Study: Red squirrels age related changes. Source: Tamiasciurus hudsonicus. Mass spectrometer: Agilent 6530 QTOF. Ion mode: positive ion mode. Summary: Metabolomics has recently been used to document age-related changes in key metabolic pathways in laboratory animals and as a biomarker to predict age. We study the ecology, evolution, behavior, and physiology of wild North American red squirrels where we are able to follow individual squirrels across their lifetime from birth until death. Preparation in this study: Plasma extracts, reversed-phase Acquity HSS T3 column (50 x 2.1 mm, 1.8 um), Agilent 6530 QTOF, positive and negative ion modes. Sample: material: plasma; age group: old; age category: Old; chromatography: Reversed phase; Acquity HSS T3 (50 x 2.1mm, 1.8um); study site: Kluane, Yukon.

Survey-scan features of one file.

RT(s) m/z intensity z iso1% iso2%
14 143.037 3.3e3 - - -
30 147.167 2.6e3 - - -
30 184.986 1.0e4 - - -
31 143.959 1.1e4 - - -
31 140.999 5.7e3 - - -
31 145.954 5.2e3 - - -
31 186.981 4.6e3 1 14 -
31 99.972 4.0e3 - - -
32 133.097 1.7e4 - - -
32 130.086 1.2e4 - - -
32 203.223 7.6e3 - - -
32 116.071 6.4e3 - - -
32 115.086 4.5e3 - - -
32 64.016 3.1e3 - - -
32 129.137 2.7e3 - - -
32 169.095 8.1e3 - - -
32 272.944 5.5e3 - - -
32 155.079 4.6e3 - - -
32 408.919 4.1e3 - - -
33 327.051 9.0e3 - - -
33 177.061 4.7e3 - - -
33 463.026 3.5e3 - - -
33 608.875 3.1e3 - - -
33 666.988 2.9e3 - - -
33 516.999 2.7e3 - - -
33 804.847 1.2e4 - - -
33 736.859 1.2e4 - - -
33 940.821 1.0e4 - - -
33 668.871 8.4e3 - - -
33 744.847 7.9e3 - - -
33 812.834 7.1e3 - - -
33 880.820 6.9e3 - - -
33 676.859 4.8e3 - - -
33 531.014 4.6e3 - - -
33 839.339 4.3e3 - - -
33 313.036 4.0e3 - - -
33 805.347 3.7e3 - - -
33 599.001 3.1e3 - - -
34 378.901 1.6e4 - - -
34 514.876 1.0e4 - - -
34 582.864 9.7e3 - - -
34 174.938 9.4e3 - - -
34 106.951 8.3e3 - - -
34 650.856 7.5e3 - - -
34 710.850 6.1e3 - - -
34 310.913 6.0e3 - - -
34 244.925 4.4e3 - - -
34 258.900 3.5e3 - - -
34 703.363 3.3e3 - - -
34 488.873 1.5e4 - - -
35 410.857 1.5e4 - - -
35 191.076 1.2e4 - - -
35 412.853 1.0e4 - - -
35 234.894 8.2e3 - - -
35 422.884 6.9e3 - - -
35 284.910 6.5e3 - - -
35 344.866 5.5e3 - - -
35 470.812 5.5e3 - - -
35 274.882 6.5e3 - - -
35 200.040 4.5e3 - - -
35 276.879 3.7e3 - - -
35 462.780 2.7e3 - - -
36 219.082 1.3e4 - - -
36 197.100 7.3e3 - - -
36 211.141 6.8e3 - - -
36 390.798 5.9e3 - - -
36 222.868 5.5e3 - - -
36 518.742 4.7e3 - - -
36 334.837 4.5e3 - - -
36 189.158 4.4e3 - - -
36 458.785 4.3e3 - - -
36 644.691 3.2e3 - - -
36 578.698 3.2e3 - - -
36 646.685 3.1e3 - - -
36 266.850 9.4e3 - - -
36 264.852 9.4e3 - - -
36 392.796 7.9e3 - - -
36 324.808 6.2e3 - - -
36 382.767 6.0e3 - - -
36 450.754 5.6e3 - - -
36 440.726 4.9e3 - - -
36 148.935 4.8e3 - - -
36 394.793 4.2e3 - - -
36 384.765 4.2e3 - - -
36 322.812 4.1e3 - - -
36 442.724 3.9e3 - - -
36 568.669 3.8e3 - - -
36 112.895 3.6e3 - - -
36 510.711 3.3e3 - - -
36 498.684 2.7e3 - - -
36 500.683 2.7e3 - - -
37 96.921 1.4e4 - - -
37 98.919 5.5e3 - - -
37 120.003 3.3e3 - - -
37 784.439 4.5e3 - - -
37 780.447 4.4e3 - - -
37 846.587 3.2e3 - - -
37 848.587 2.7e3 - - -
38 496.827 8.5e3 - - -
38 220.043 7.9e3 - - -
